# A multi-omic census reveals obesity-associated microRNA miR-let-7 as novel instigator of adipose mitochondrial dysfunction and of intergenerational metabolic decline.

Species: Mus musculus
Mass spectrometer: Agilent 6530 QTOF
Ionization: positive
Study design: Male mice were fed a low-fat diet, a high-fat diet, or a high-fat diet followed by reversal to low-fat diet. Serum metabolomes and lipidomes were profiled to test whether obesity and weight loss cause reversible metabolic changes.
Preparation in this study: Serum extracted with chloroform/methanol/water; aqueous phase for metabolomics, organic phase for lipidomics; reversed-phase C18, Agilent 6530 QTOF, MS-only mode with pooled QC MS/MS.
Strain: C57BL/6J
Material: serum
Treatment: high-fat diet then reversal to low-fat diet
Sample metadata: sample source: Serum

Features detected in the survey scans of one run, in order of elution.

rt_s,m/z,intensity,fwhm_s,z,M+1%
568,352.338,9.1e2,13,-,-
568,178.123,1.3e3,22,-,-
568,239.149,7.3e2,9,-,-
569,861.612,8.7e2,10,-,-
569,140.067,8.2e2,2,-,-
569,664.453,7.5e2,4,-,-
569,306.895,1.2e3,4,-,-
569,405.302,7.6e2,4,-,-
569,64.081,8.7e2,8,-,-
570,326.380,1.9e3,4,-,-
570,145.111,8.8e2,4,-,-
570,217.106,1.7e3,18,-,-
570,211.945,8.3e2,5,-,-
570,284.911,6.9e2,4,-,-
570,92.006,2.1e3,7,-,-
570,766.522,7.6e2,4,-,-
571,279.150,2.5e3,5,-,-
571,190.979,1.3e3,6,-,-
571,443.302,1.2e3,3,-,-
571,261.131,7.8e2,6,-,-
571,124.087,7.1e2,8,-,-
571,279.154,2.2e3,5,-,-
571,187.091,1.4e3,2,-,-
571,114.955,9.5e2,5,-,-
571,187.129,8.4e2,4,-,-
571,87.937,7.6e2,4,-,-
571,86.947,7.2e2,6,-,-
571,140.069,7.2e2,4,-,-
571,85.941,1.7e3,9,-,-
571,70.992,1.6e3,6,-,-
571,182.963,1.4e3,3,-,-
571,139.987,1.4e3,7,-,-
571,280.151,1.4e3,1,-,-
572,111.020,3.2e3,9,-,-
572,100.960,2.9e3,8,-,-
572,92.504,1.8e3,8,-,-
572,126.961,1.4e3,6,-,-
572,147.980,1.3e3,7,-,-
572,124.964,3.0e3,9,-,-
572,147.955,1.9e3,3,-,-
572,112.017,1.6e3,9,-,-
572,102.960,8.8e2,3,-,-
572,471.290,7.9e2,4,-,-
572,346.132,7.8e2,5,-,-
572,318.850,7.5e2,3,-,-
572,173.079,7.1e2,15,-,-
572,69.995,4.1e3,8,-,-
572,91.008,3.2e3,8,-,-
572,138.977,1.0e3,8,-,-
572,397.237,8.1e2,6,-,-
573,295.886,8.2e2,4,-,-
573,521.242,1.2e3,8,-,-
573,443.308,1.2e3,5,-,-
573,279.651,1.1e3,3,-,-
573,224.991,7.8e2,4,-,-
573,293.888,4.0e3,3,-,-
573,257.943,9.0e2,4,-,-
573,114.069,8.9e2,5,-,-
573,503.263,7.9e2,3,-,-
574,60.045,2.0e3,13,-,-
574,861.614,1.2e3,6,1,38
574,250.864,1.1e3,5,-,-
574,332.918,1.0e3,5,-,-
574,232.894,9.9e2,2,-,-
574,503.270,9.8e2,5,-,-
574,252.859,9.3e2,5,-,-
574,291.890,3.8e3,6,-,-
574,293.885,2.7e3,6,-,-
574,250.860,1.3e3,5,-,-
574,257.940,1.1e3,5,-,-
574,121.171,7.1e2,2,-,-
574,295.882,1.2e3,6,-,-
574,259.936,7.4e2,4,-,-
575,334.911,7.2e2,7,-,-
575,860.609,3.1e3,7,-,-
575,126.984,1.2e3,4,-,-
575,421.842,9.0e2,6,-,-
575,274.911,7.4e2,4,-,-
575,273.917,3.3e3,4,-,-
575,151.036,2.8e3,7,-,-
575,223.989,2.8e3,15,-,-
575,169.046,8.9e2,8,-,-
576,110.009,3.3e3,7,-,-
576,275.913,1.4e3,6,-,-
576,232.891,1.7e3,4,-,-
576,214.918,1.7e3,4,-,-
576,89.009,1.1e3,7,-,-
576,248.862,8.4e2,3,-,-
577,140.962,3.4e3,8,-,-
577,129.979,7.3e2,5,-,-
577,153.033,6.8e2,6,-,-
577,255.942,1.8e3,5,-,-
577,288.896,9.4e2,3,-,-
577,270.918,9.0e2,3,-,-
577,419.844,8.4e2,4,-,-
577,289.891,2.5e3,6,-,-
578,195.994,2.2e3,23,-,-
578,118.086,1.4e3,9,-,-
578,133.973,1.5e3,3,-,-
578,271.917,4.2e3,7,-,-
578,230.889,2.9e3,3,-,-
578,181.990,1.4e3,4,-,-
579,151.951,9.1e2,5,-,-
579,149.985,1.6e3,4,-,-
579,286.891,1.1e3,4,-,-
579,121.170,7.0e2,5,-,-
579,196.994,6.9e2,11,-,-
579,230.891,2.5e3,8,-,-
579,181.987,1.5e3,6,-,-
579,126.984,8.2e2,2,-,-
580,272.910,8.7e2,7,-,-
580,304.900,6.8e2,3,-,-
581,417.845,8.3e2,7,-,-
581,142.965,3.1e3,3,-,-
581,149.953,1.3e3,4,-,-
581,113.964,1.1e3,2,-,-
581,127.457,8.8e2,3,-,-
581,178.991,7.3e2,12,-,-
581,328.916,1.8e3,7,-,-
581,56.943,1.7e3,14,-,-
581,101.961,9.7e2,1,-,-
581,295.885,8.9e2,4,-,-
582,183.989,3.3e3,16,-,-
582,149.951,1.5e3,8,-,-
582,297.883,8.3e2,7,-,-
582,110.014,2.0e3,5,-,-
582,100.933,1.5e3,11,-,-
582,318.796,1.0e3,3,-,-
582,87.510,8.2e2,9,-,-
582,363.794,7.3e2,5,-,-
582,200.994,1.2e3,4,-,-
583,190.980,9.1e2,10,-,-
583,318.792,8.8e2,6,-,-
583,151.949,7.5e2,4,-,-
583,457.269,7.2e2,3,-,-
583,113.963,1.9e3,20,-,-
583,95.962,1.1e3,7,-,-
583,89.609,8.7e2,12,-,-
583,88.510,2.5e3,15,-,-
584,68.994,3.3e3,17,-,-
584,180.989,2.7e3,10,-,-
584,285.895,1.8e3,8,-,-
584,259.891,7.9e2,5,-,-
585,90.009,3.5e3,15,-,-
585,55.935,1.0e3,15,-,-
585,304.893,1.2e3,10,-,-
585,145.972,8.7e2,3,-,-
585,127.456,8.9e2,2,-,-
586,277.860,2.9e3,4,-,-
586,186.972,2.0e3,14,-,-
586,420.316,1.2e3,4,-,-
586,133.927,3.9e3,2,-,-
586,279.858,1.3e3,3,-,-
586,170.962,1.1e3,3,-,-
586,118.907,9.2e2,3,-,-
586,318.887,1.8e3,3,-,-
586,90.904,1.5e3,2,-,-
586,294.865,9.1e2,4,-,-
586,59.062,8.4e2,2,-,-
587,178.125,7.6e2,3,-,-
587,109.946,2.6e3,9,-,-
587,129.934,6.9e2,3,-,-
587,201.980,8.2e2,3,-,-
587,276.892,7.3e2,3,-,-
588,91.008,8.5e2,3,-,-
588,299.912,1.1e3,4,-,-
588,241.883,2.4e3,4,-,-
589,108.961,2.2e3,16,-,-
589,282.910,1.4e3,4,1,31
589,271.914,1.3e3,3,-,-
589,183.131,8.1e2,3,-,-
589,200.991,7.7e2,2,-,-
589,180.990,2.1e3,10,-,-
589,186.977,2.0e3,4,-,-
589,140.961,1.6e3,4,-,-
589,285.896,1.1e3,6,-,-
589,145.968,8.2e2,5,-,-
589,178.988,8.1e2,2,-,-
590,149.987,2.9e3,17,-,-
590,142.052,2.1e3,5,-,-
590,100.157,7.3e2,2,-,-
590,109.947,1.7e3,5,-,-
590,100.935,1.1e3,6,-,-
591,223.991,1.4e3,11,-,-
591,147.974,7.7e2,3,-,-
592,142.088,1.2e3,3,-,-
592,259.891,7.3e2,10,-,-
593,199.986,1.5e3,3,-,-
593,271.918,1.3e3,12,-,-
593,127.459,8.0e2,7,-,-
594,200.995,9.1e2,8,-,-
594,924.016,9.3e2,13,-,-
594,304.893,9.1e2,7,-,-
594,271.913,9.0e2,3,-,-
596,142.090,7.7e2,2,-,-
597,230.888,8.6e2,3,-,-
597,127.456,8.0e2,4,-,-
598,100.157,7.2e2,6,-,-
598,142.963,1.6e3,4,-,-
599,111.019,6.9e2,5,-,-
